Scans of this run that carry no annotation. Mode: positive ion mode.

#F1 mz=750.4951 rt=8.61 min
"750.4953","100" "747.8176","9" "747.4863","6" "748.1515","6" "389.2533","5" "117.0961","4" "175.1373","4" "748.4874","4" "103.0459","4" "447.2952","3" "157.1261","3" "186.1300","3" "607.3734","3" "491.2874","3" "665.4124","3" "157.1072","3" "433.2430","3" "505.3320","3"

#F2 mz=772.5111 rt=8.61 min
"772.5096","100" "117.0961","9" "175.1372","8" "447.2908","5" "505.3358","5" "157.1093","5" "103.0451","5" "157.1264","5" "233.1802","4" "767.4717","4" "99.0858","4" "115.0813","4" "313.2031","3" "186.1283","3" "389.2551","3" "172.0946","3" "419.2267","3" "593.3515","3"

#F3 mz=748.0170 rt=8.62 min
"745.1797","100" "744.8470","82" "745.5089","81" "117.0966","77" "175.1384","72" "745.8545","52" "447.2953","51" "186.1287","41" "233.1781","38" "389.2526","29" "115.0807","28" "157.1271","27" "87.0502","27" "607.3747","26" "103.0446","25" "433.2443","25" "108.0914","24" "157.1045","23"

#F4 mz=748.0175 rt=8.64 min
"745.1852","100" "175.1368","67" "117.0963","59" "744.8473","56" "745.5116","53" "233.1794","29" "389.2541","25" "157.1263","24" "491.2872","24" "433.2411","23" "549.3247","22" "723.4508","22" "745.8519","22" "186.1284","21" "607.3626","21" "665.4111","20" "103.0439","19" "157.1096","19"

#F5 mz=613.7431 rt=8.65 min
"610.7337","100" "611.0681","87" "611.4028","55" "117.0970","21" "611.7282","19" "389.2504","18" "175.1379","11" "447.2900","11" "133.0900","10" "447.2634","10" "407.1936","10" "448.2985","9" "371.2435","9" "505.3381","8" "313.1997","8" "506.3421","8" "157.1109","7" "418.2398","7"

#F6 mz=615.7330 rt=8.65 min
"615.7292","100" "389.2529","18" "505.3339","17" "117.0958","17" "447.2938","11" "175.1395","10" "581.3184","8" "563.3777","8" "313.2046","7" "407.1924","7" "115.0806","6" "233.1790","6" "476.2852","6" "87.0501","6" "99.0866","6" "103.0475","6" "133.0917","6" "612.9031","6"

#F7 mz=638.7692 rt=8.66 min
"117.0966","100" "447.2942","58" "175.1364","51" "115.0816","44" "505.3354","43" "389.2550","36" "621.4211","33" "87.0514","31" "99.0850","31" "133.0900","30" "331.2122","30" "157.1283","29" "313.2003","27" "597.3489","26" "635.7333","26" "563.3770","26" "89.0655","24" "564.3803","24"

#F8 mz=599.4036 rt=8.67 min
"596.3927","100" "596.0550","61" "596.7281","56" "447.2966","37" "389.2547","36" "313.2014","26" "595.3341","25" "117.0951","22" "505.3352","22" "421.2091","18" "363.1643","17" "331.2156","17" "597.0624","16" "537.2983","15" "570.3384","14" "396.7288","14" "175.1371","13" "512.3104","13"

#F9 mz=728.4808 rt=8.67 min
"728.4814","100" "117.0963","10" "447.2633","6" "447.2935","5" "175.1372","5" "621.3742","4" "563.3411","4" "505.2996","4" "233.1790","4" "157.1127","3" "117.0606","3" "99.0867","3" "186.1261","3" "389.2247","3" "177.1176","3" "331.2106","3" "505.3391","3" "215.1490","2"

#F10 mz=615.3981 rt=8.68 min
"615.3934","100" "117.0958","24" "447.2946","19" "389.2509","15" "175.1381","13" "99.0861","11" "505.3373","11" "612.4094","10" "133.0904","10" "563.3497","10" "563.3885","10" "407.1956","8" "115.0806","8" "87.0492","8" "612.0800","8" "144.0808","8" "177.1178","7" "611.7436","7"

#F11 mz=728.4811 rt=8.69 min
"728.4814","100" "117.0953","8" "175.1373","5" "389.2560","5" "157.1085","3" "447.2640","3" "699.4792","3" "117.0595","3" "447.2863","3" "679.4229","3" "157.1274","3" "186.1252","3" "505.3280","2" "505.2961","2" "563.3499","2" "331.2109","2" "699.9757","2" "115.0809","2"

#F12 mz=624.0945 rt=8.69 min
"622.0308","100" "117.0959","44" "447.2909","40" "175.1377","37" "389.2543","25" "133.0910","25" "505.3350","24" "553.3213","18" "157.1262","18" "89.0650","18" "115.0799","18" "87.0516","17" "621.4232","17" "563.3750","17" "549.3524","14" "233.1761","14" "621.3750","14" "186.1306","13"

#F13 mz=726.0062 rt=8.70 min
"117.0968","100" "175.1369","95" "505.3325","67" "157.1281","67" "389.2533","65" "447.2616","56" "679.4247","45" "233.1804","45" "447.2946","38" "389.2129","35" "563.3494","32" "723.7864","28" "99.0853","28" "313.2001","27" "117.0595","27" "621.3929","26" "622.3885","26" "115.0793","25"

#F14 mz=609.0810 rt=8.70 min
"389.2536","100" "117.0971","79" "505.3371","70" "175.1375","69" "313.2025","69" "447.2939","66" "331.2077","54" "233.1763","47" "606.3964","44" "133.0915","43" "567.3279","42" "563.3823","42" "606.0610","41" "606.7249","37" "157.1255","37" "469.2924","36" "411.2443","35" "448.3026","29"

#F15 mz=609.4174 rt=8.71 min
"389.2546","100" "117.0947","92" "447.2945","83" "133.0905","54" "505.3355","51" "393.2083","49" "567.3334","46" "563.3727","46" "175.1382","43" "233.1790","42" "313.1996","38" "451.2534","33" "411.2459","33" "87.0486","30" "371.2392","27" "331.2094","27" "564.3708","24" "157.1099","24"

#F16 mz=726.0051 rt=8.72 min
"117.0973","100" "175.1373","66" "389.2538","50" "117.0595","48" "447.2613","40" "447.2936","38" "233.1782","37" "699.4825","37" "505.3402","33" "389.2150","33" "157.1278","30" "563.3468","29" "621.3911","27" "313.2030","26" "157.1082","26" "722.4980","25" "186.1270","23" "176.1413","22"

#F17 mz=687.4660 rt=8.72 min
"684.4468","100" "117.0960","98" "175.1384","84" "629.7540","82" "89.0650","80" "133.0894","78" "115.0832","75" "166.0947","71" "685.4363","63" "629.4103","59" "685.2134","49" "579.3745","47" "433.2737","45" "177.1175","44" "685.0980","44" "684.1119","40" "505.3331","38" "680.0840","38"

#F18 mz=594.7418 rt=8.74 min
"389.2537","100" "117.0953","98" "447.2921","90" "175.1370","80" "505.3352","63" "563.3807","62" "448.2997","47" "313.2004","44" "133.0904","43" "581.3479","39" "331.2050","36" "390.2548","35" "177.1165","34" "523.3137","32" "157.1257","30" "233.1786","29" "371.2477","28" "407.2281","27"

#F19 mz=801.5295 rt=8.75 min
"801.5302","100" "117.0960","6" "447.2948","6" "175.1372","5" "505.3395","5" "389.2558","5" "157.1084","5" "767.4779","4" "157.1270","4" "535.3141","4" "651.3953","4" "186.1289","3" "99.0850","3" "709.4361","3" "233.1781","3" "103.0440","3" "563.3746","2" "115.0815","2"

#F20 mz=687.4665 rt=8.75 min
"117.0963","100" "447.2931","65" "133.0916","59" "629.7531","54" "629.4213","50" "99.0857","46" "175.1360","45" "177.1153","45" "233.1762","43" "684.1135","38" "389.2478","36" "685.2165","36" "684.4374","35" "630.0947","33" "684.9671","31" "637.4127","29" "157.1280","29" "449.2690","27"

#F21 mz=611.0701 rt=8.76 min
"611.0701","100" "447.2918","15" "117.0963","13" "505.3369","13" "133.0902","12" "331.2108","12" "313.2046","10" "393.2130","10" "609.3672","9" "389.2497","9" "509.2889","9" "87.0498","8" "451.2501","7" "567.3363","7" "411.2541","6" "563.3853","6" "233.1803","6" "498.3132","6"

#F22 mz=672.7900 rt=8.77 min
"670.4600","100" "670.9610","81" "669.9531","19" "669.4478","18" "117.0945","15" "133.0913","11" "175.1373","11" "615.0849","10" "614.7462","8" "99.0869","7" "389.2521","7" "87.0482","7" "393.2096","7" "177.1165","6" "233.1770","6" "505.3242","6" "89.0656","6" "615.4212","5"

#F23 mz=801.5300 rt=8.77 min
"801.5300","100" "117.0954","6" "175.1367","6" "389.2523","5" "447.2920","5" "767.4790","4" "233.1805","4" "535.3083","3" "505.3365","3" "593.3553","3" "186.1284","3" "103.0442","3" "157.1245","3" "477.2678","2" "99.0861","2" "709.4402","2" "331.2184","2" "651.3893","2"

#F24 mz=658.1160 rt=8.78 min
"117.0949","100" "655.0939","70" "447.2939","62" "175.1359","60" "600.4023","47" "133.0908","45" "115.0798","41" "655.4261","39" "654.7572","38" "563.3784","36" "435.2548","35" "233.1793","35" "623.3960","34" "639.3942","34" "596.3758","33" "505.3330","33" "579.3722","33" "600.7408","32"

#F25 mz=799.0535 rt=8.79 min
"117.0963","100" "175.1373","84" "389.2537","51" "795.5395","49" "157.1252","46" "796.5214","43" "447.2923","42" "233.1797","42" "593.3531","41" "186.1284","40" "99.0856","40" "505.3343","36" "767.4781","36" "651.3936","34" "709.4329","34" "535.3179","33" "115.0789","33" "797.1889","29"

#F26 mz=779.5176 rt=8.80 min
"779.5167","100" "117.0963","9" "175.1374","5" "389.2541","4" "157.1263","4" "505.3401","4" "99.0856","4" "447.2945","3" "186.1283","3" "433.2462","3" "491.2832","3" "607.3676","3" "233.1782","3" "665.4135","3" "157.1091","2" "115.0790","2" "375.2024","2" "103.0449","2"

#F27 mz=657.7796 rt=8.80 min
"175.1366","100" "133.0914","73" "654.7617","71" "117.0963","70" "505.3395","49" "177.1176","48" "654.4127","46" "447.2889","44" "115.0798","40" "389.2511","40" "157.1262","39" "655.4309","38" "600.0695","37" "89.0657","33" "655.0949","33" "144.0820","32" "639.3983","31" "233.1783","29"

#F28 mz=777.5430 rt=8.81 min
"117.0958","100" "175.1377","80" "157.1274","54" "233.1785","49" "447.2945","48" "389.2545","41" "491.2846","37" "186.1280","36" "99.0859","34" "665.4152","31" "505.3361","28" "549.3248","26" "103.0443","26" "375.1981","25" "157.1085","24" "161.0870","23" "115.0806","23" "607.3636","22"

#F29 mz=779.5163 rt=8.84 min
"779.5162","100" "117.0958","9" "175.1365","8" "447.2950","5" "157.1271","5" "389.2510","4" "505.3345","4" "115.0798","4" "186.1282","4" "607.3636","3" "621.4177","3" "737.4981","3" "549.3267","3" "665.4147","3" "99.0845","3" "233.1784","3" "433.2443","3" "215.1475","3"

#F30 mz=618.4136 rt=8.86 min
"615.4067","100" "615.7375","94" "616.0742","76" "389.2536","25" "616.4095","25" "175.1384","22" "505.3355","16" "447.2957","16" "117.0961","15" "133.0898","13" "115.0788","11" "103.0451","10" "563.3704","10" "313.1988","10" "233.1810","10" "454.2695","9" "615.0547","9" "186.1280","9"

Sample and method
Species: Mus musculus
MS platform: impact
Run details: method: LC-MS C18 positive ESI, maXis Impact; treatment: uninfected control; material: feces; extract: 50% methanol; health: healthy; infection phase: post; time: day 49 post-infection; latitude and longitude as deposited: 32.84 N, 117.26 W
